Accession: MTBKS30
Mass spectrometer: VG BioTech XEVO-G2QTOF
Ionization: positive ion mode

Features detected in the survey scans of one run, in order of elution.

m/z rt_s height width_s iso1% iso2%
141.983 642 2.4e2 7 - -
255.228 642 1.5e2 2 - -
165.982 642 1.4e2 2 - -
99.512 642 1.3e2 3 - -
256.919 642 1.6e2 2 - -
186.983 642 4.3e2 5 - -
131.533 642 3.3e2 4 - -
91.504 642 3.0e2 3 - -
188.961 642 1.7e2 6 - -
132.534 643 1.8e2 2 - -
113.016 643 5.0e2 5 - -
255.233 643 2.4e2 1 - -
223.983 643 2.2e2 2 - -
286.905 643 1.6e2 2 - -
182.961 643 2.5e2 2 - -
85.075 644 1.5e2 2 - -
140.994 644 3.7e2 5 - -
130.047 644 1.6e2 3 - -
160.983 644 1.7e2 1 - -
163.040 644 1.3e2 2 - -
90.503 645 4.7e2 3 - -
142.990 645 1.6e2 1 - -
109.522 645 1.4e2 2 - -
286.910 645 1.4e2 2 - -
156.988 645 2.2e2 2 - -
337.281 645 2.0e2 2 - -
149.019 645 1.3e2 2 - -
141.982 645 2.6e2 3 - -
284.908 645 3.1e2 6 - -
149.930 645 2.5e2 2 - -
91.500 645 2.0e2 2 - -
163.037 645 1.9e2 2 - -
225.167 645 1.8e2 2 - -
156.991 646 2.7e2 2 - -
101.072 646 2.1e2 3 - -
140.994 646 2.4e2 1 - -
171.146 646 2.0e2 5 - -
113.019 646 1.4e2 2 - -
188.957 646 1.3e2 3 - -
337.276 647 4.3e2 1 - -
284.912 648 1.8e2 12 - -
163.039 650 2.2e2 4 - -
279.235 651 2.5e2 4 - -
445.289 651 1.9e2 3 - -
263.237 651 4.9e2 4 - -
381.079 651 1.6e2 4 - -
158.120 651 1.4e2 5 - -
281.245 651 4.2e2 2 - -
431.252 651 1.8e2 5 - -
225.169 651 1.8e2 3 - -
223.988 652 3.4e2 7 - -
509.405 652 2.7e2 2 - -
109.100 652 2.7e2 8 - -
337.274 652 2.3e2 6 - -
570.608 652 4.7e2 4 - -
153.127 652 2.5e2 6 - -
182.959 652 1.5e2 7 - -
445.121 653 3.2e2 3 - -
299.264 653 1.5e2 3 - -
114.091 653 1.3e2 4 - -
135.117 653 1.3e2 10 - -
547.365 654 5.2e2 9 - -
227.201 654 3.9e2 3 - -
526.444 654 2.6e2 4 - -
213.219 654 1.8e2 7 - -
702.534 654 1.6e2 19 - -
466.375 654 1.4e2 6 - -
265.248 654 2.3e2 5 - -
465.370 654 2.3e2 10 - -
242.282 654 2.1e2 11 - -
255.210 654 2.0e2 3 - -
363.313 654 1.7e2 7 - -
767.477 654 1.7e2 14 - -
554.458 654 1.5e2 6 - -
199.168 654 1.3e2 10 - -
100.076 654 1.3e2 7 - -
333.301 655 4.6e2 8 - -
591.382 655 3.9e2 8 - -
110.019 655 3.6e2 10 - -
226.177 655 3.3e2 8 - -
167.107 655 2.6e2 7 - -
391.280 655 2.2e2 4 - -
483.417 655 2.2e2 6 - -
591.403 655 2.1e2 8 - -
723.470 655 2.1e2 16 - -
746.564 655 2.0e2 6 - -
235.205 655 1.8e2 4 - -
509.399 655 1.8e2 8 - -
282.280 655 1.6e2 8 - -
658.506 655 1.4e2 11 - -
635.412 656 5.2e2 6 - -
438.378 656 4.7e2 10 - -
297.244 656 4.5e2 8 - -
315.201 656 3.4e2 8 - -
509.413 656 3.0e2 7 - -
435.280 656 2.9e2 7 - -
354.412 656 2.8e2 11 - -
233.153 656 2.6e2 7 - -
137.132 656 2.3e2 10 - -
151.095 656 2.0e2 9 - -
173.133 656 1.9e2 9 - -
295.224 656 1.8e2 10 - -
722.499 656 1.8e2 8 - -
592.400 656 1.7e2 7 - -
123.115 656 1.6e2 10 - -
460.308 656 1.5e2 7 - -
617.412 658 5.9e2 7 - -
633.416 658 5.7e2 6 - -
526.430 658 4.2e2 9 42 -
163.112 658 4.1e2 6 - -
570.457 658 3.9e2 10 - -
618.431 658 3.2e2 5 - -
394.356 658 2.9e2 10 - -
399.249 658 2.8e2 9 - -
135.078 658 1.9e2 11 - -
195.123 658 1.6e2 12 - -
724.483 658 1.6e2 6 - -
124.088 658 1.4e2 8 - -
377.330 659 5.4e2 9 - -
547.356 659 4.5e2 9 - -
422.387 659 3.5e2 8 - -
111.116 659 1.9e2 9 - -
289.179 659 1.5e2 8 - -
182.984 659 1.4e2 10 - -
615.402 659 5.8e2 8 - -
179.068 659 3.1e2 8 - -
679.430 659 3.0e2 7 - -
245.114 659 2.9e2 11 - -
711.379 659 2.7e2 2 - -
241.216 659 2.5e2 9 - -
615.387 659 2.2e2 13 - -
199.204 659 2.1e2 6 - -
616.392 659 1.8e2 9 - -
309.228 659 1.4e2 10 - -
199.165 659 1.3e2 9 - -
153.130 660 4.8e2 16 - -
136.021 660 4.1e2 5 - -
187.128 660 2.9e2 19 - -
143.124 660 2.5e2 12 - -
265.255 660 2.3e2 14 - -
614.495 660 2.1e2 3 - -
638.263 660 2.0e2 4 - -
269.247 660 1.9e2 9 - -
532.330 660 1.8e2 4 - -
371.243 660 1.7e2 8 - -
283.171 660 1.6e2 27 - -
354.422 660 1.3e2 7 - -
209.153 660 1.3e2 6 - -
187.125 661 3.3e2 13 - -
169.086 661 2.6e2 10 - -
341.213 661 2.2e2 6 - -
268.078 661 2.0e2 11 - -
343.229 661 1.9e2 4 - -
279.095 662 2.3e2 8 - -
365.167 662 1.5e2 17 - -
185.114 662 1.4e2 5 - -
391.286 663 3.2e2 5 - -
251.184 663 3.2e2 13 - -
615.410 663 2.5e2 7 - -
227.194 663 2.4e2 6 - -
189.958 663 1.6e2 10 - -
284.335 663 1.5e2 13 - -
459.309 664 4.5e2 6 - -
184.137 664 4.1e2 5 - -
235.181 664 3.6e2 22 - -
170.094 664 2.5e2 7 - -
289.143 664 2.4e2 10 - -
391.272 664 2.2e2 12 - -
590.413 664 2.0e2 9 - -
293.211 664 2.0e2 17 - -
257.272 664 1.6e2 6 - -
811.532 664 1.6e2 10 - -
146.983 666 5.3e2 7 - -
198.144 666 2.2e2 19 - -
124.092 666 1.6e2 9 - -
102.089 666 1.4e2 16 - -
624.266 667 4.8e2 11 - -
124.085 667 2.3e2 14 - -
279.086 667 2.1e2 4 - -
268.081 668 1.8e2 10 - -
245.116 669 4.1e2 5 - -
354.406 669 3.4e2 11 - -
140.106 669 2.8e2 24 - -
282.220 669 2.5e2 12 - -
469.265 669 2.2e2 11 - -
295.215 669 2.1e2 11 - -
723.454 669 2.1e2 14 - -
804.600 669 1.4e2 8 - -
171.150 670 5.9e2 9 - -
179.064 670 1.5e2 6 - -
693.457 671 1.9e2 8 - -
349.173 671 1.4e2 9 - -
59.059 671 1.4e2 8 - -
212.164 671 1.3e2 11 - -
473.322 673 2.5e2 6 - -
184.984 673 2.2e2 19 - -
112.020 673 1.9e2 7 - -
169.086 674 2.4e2 20 - -
202.181 675 3.0e2 12 - -
587.334 675 2.1e2 12 - -
349.177 676 3.2e2 15 - -
279.090 676 1.8e2 2 - -
112.016 676 1.6e2 14 - -
200.163 677 4.3e2 13 - -
153.136 677 5.0e2 19 - -
158.116 677 5.0e2 8 - -
233.075 677 2.8e2 8 - -
275.126 677 2.0e2 10 - -
621.262 678 4.5e2 7 - -
207.160 678 3.7e2 10 - -
236.144 678 2.2e2 8 - -
142.096 678 2.2e2 22 - -
124.087 679 3.9e2 14 - -
112.086 679 3.9e2 11 - -
254.153 679 3.5e2 22 - -
469.259 679 2.2e2 10 - -
198.148 679 2.2e2 11 - -
504.304 679 1.7e2 7 - -
115.087 679 1.4e2 16 - -
143.126 681 5.1e2 19 - -
200.128 681 4.4e2 11 - -
254.147 681 2.7e2 7 - -
621.283 681 2.5e2 6 - -
234.963 681 1.8e2 11 - -
367.184 681 1.7e2 9 - -
507.206 681 1.7e2 18 - -
565.145 681 1.5e2 10 - -
351.192 682 3.0e2 7 - -
541.224 682 1.7e2 15 - -
623.274 683 4.6e2 9 - -
638.274 684 3.3e2 7 - -
251.186 684 1.7e2 13 - -
198.152 684 1.4e2 8 - -
610.289 686 5.1e2 7 - -
153.141 686 2.6e2 12 - -
1132.516 686 2.1e2 7 - -
240.161 687 4.4e2 17 - -
289.145 687 4.2e2 10 - -
254.158 687 2.1e2 7 - -
640.281 687 2.1e2 11 - -
509.220 687 1.7e2 15 - -
158.115 689 4.7e2 5 - -
240.156 689 3.3e2 12 - -
207.158 689 2.8e2 6 - -
284.334 689 2.2e2 5 - -
527.245 689 1.5e2 9 - -
354.409 690 5.3e2 26 - -
167.034 690 5.1e2 4 - -
135.078 690 3.6e2 12 - -
170.095 690 3.2e2 6 - -
436.338 690 2.5e2 4 - -
347.181 690 1.8e2 8 - -
541.217 690 1.7e2 13 - -
1029.670 691 4.6e2 10 - -
507.215 691 2.5e2 15 - -
480.327 691 2.0e2 13 - -
987.639 691 1.6e2 7 - -
942.641 692 4.0e2 4 - -
767.512 692 3.8e2 10 38 -
523.852 692 3.0e2 6 - -
534.811 692 2.7e2 10 - -
353.205 692 1.9e2 8 - -
187.122 692 1.8e2 10 - -
876.681 692 1.8e2 6 - -
468.285 692 1.6e2 10 - -
877.656 692 1.5e2 10 - -
512.807 693 4.7e2 10 - -
854.553 693 4.3e2 10 62 -
811.526 693 3.3e2 8 - -
789.612 693 2.4e2 5 - -
284.327 693 2.0e2 9 - -
331.149 693 1.7e2 11 - -
411.285 693 1.6e2 8 - -
351.200 693 1.4e2 7 - -
200.168 693 1.4e2 8 - -
612.507 694 5.5e2 10 - -
766.538 694 4.6e2 8 - -
744.580 694 3.9e2 10 54 -
678.456 694 3.6e2 10 64 -
135.084 694 2.3e2 8 - -
502.838 694 1.9e2 8 64 -
523.871 694 1.5e2 8 - -
657.553 694 1.5e2 8 - -
899.605 695 3.1e2 5 - -
591.414 695 2.6e2 7 - -
234.963 695 2.4e2 6 - -
479.830 695 2.4e2 11 - -
480.428 695 2.2e2 8 - -
468.272 695 2.2e2 11 - -
701.570 695 1.8e2 6 - -
541.239 695 1.7e2 11 - -
920.672 695 1.4e2 8 - -
512.299 697 4.1e2 6 - -
245.124 697 3.3e2 8 - -
719.373 697 2.9e2 5 - -
656.519 697 2.3e2 14 - -
233.080 697 2.0e2 11 - -
415.288 697 1.4e2 12 - -
351.191 698 3.2e2 5 - -
764.526 698 2.8e2 6 - -
236.961 698 1.9e2 16 - -
104.112 698 1.5e2 7 - -
547.372 698 1.3e2 6 - -
464.438 698 1.3e2 3 - -
254.154 699 4.1e2 13 - -
633.456 699 3.6e2 3 - -
490.303 699 3.5e2 7 - -
546.394 699 3.4e2 9 - -
502.347 699 2.9e2 9 - -
656.543 699 2.8e2 5 - -
512.311 699 3.1e2 6 - -
236.144 699 2.3e2 12 - -
534.312 699 2.1e2 4 - -
369.197 699 1.4e2 10 - -
468.780 699 1.3e2 11 - -
721.479 700 4.6e2 8 - -
381.166 700 2.3e2 16 - -
225.175 700 2.5e2 8 - -
899.615 700 1.5e2 6 - -
111.018 700 1.5e2 10 - -
100.077 700 1.5e2 9 - -
722.510 700 1.3e2 10 - -
527.214 701 2.4e2 6 - -
399.193 701 1.6e2 14 - -
363.138 701 1.4e2 6 - -
122.923 701 1.4e2 8 - -
198.146 701 1.4e2 12 - -
129.111 701 1.4e2 16 - -
509.215 701 1.4e2 8 - -
897.607 702 5.7e2 6 - -
419.320 702 4.8e2 4 - -
240.157 702 3.4e2 7 - -
469.273 702 1.4e2 6 - -
142.096 702 1.4e2 7 - -
184.130 702 4.1e2 18 - -
645.251 702 2.0e2 10 - -
200.166 702 1.9e2 5 - -
247.115 702 1.4e2 10 - -
854.592 702 1.3e2 7 - -
413.178 704 1.9e2 6 - -
458.275 704 1.9e2 9 - -
231.094 705 2.5e2 5 - -
275.125 705 2.0e2 8 - -
251.186 705 1.5e2 5 - -
349.176 706 4.1e2 12 - -
202.180 706 3.1e2 7 - -
236.140 706 2.3e2 6 - -
383.190 706 1.4e2 3 - -
335.197 706 4.4e2 17 26 -
351.193 706 3.9e2 8 - -
526.215 706 3.7e2 5 - -
140.107 706 2.2e2 12 - -
135.080 707 3.5e2 15 - -
200.162 707 2.6e2 9 - -
321.127 707 2.3e2 11 - -
457.330 707 1.7e2 5 - -
279.096 707 1.6e2 4 - -
637.408 708 5.7e2 5 28 -
349.180 708 5.4e2 22 - -
607.294 708 2.2e2 9 - -
589.407 708 1.8e2 3 - -
678.470 708 1.6e2 3 - -
111.021 708 1.5e2 9 - -
353.191 708 1.4e2 5 - -
225.168 708 5.3e2 10 - -
354.412 708 5.1e2 10 - -
429.239 708 2.4e2 6 - -
102.071 708 1.8e2 9 - -
254.162 708 1.5e2 4 - -
381.176 708 1.3e2 5 - -
171.146 709 3.3e2 8 - -
284.327 709 2.6e2 9 - -
354.420 709 2.4e2 8 - -
338.344 709 2.3e2 9 - -
103.131 709 1.8e2 15 - -
365.179 709 1.4e2 7 - -
202.183 709 1.3e2 5 - -
146.982 710 2.9e2 14 - -
242.280 710 2.2e2 8 - -
202.179 710 1.9e2 13 - -
112.086 710 4.2e2 4 - -
633.449 710 1.6e2 5 - -
111.018 710 1.5e2 5 - -
814.506 711 4.3e2 8 54 39
815.479 711 2.5e2 5 - -
182.189 711 2.4e2 18 - -
792.561 711 2.0e2 5 - -
369.195 711 1.8e2 7 - -
275.124 711 1.8e2 5 - -
765.522 711 1.5e2 6 - -
787.435 711 1.5e2 7 - -
231.102 713 1.9e2 16 - -
399.185 713 1.4e2 9 - -
363.147 714 3.1e2 5 - -
228.193 714 2.6e2 5 - -
236.138 714 1.5e2 9 - -
184.133 715 3.8e2 4 - -
381.167 715 1.8e2 4 - -
277.103 715 1.5e2 12 - -
363.154 716 3.1e2 8 - -
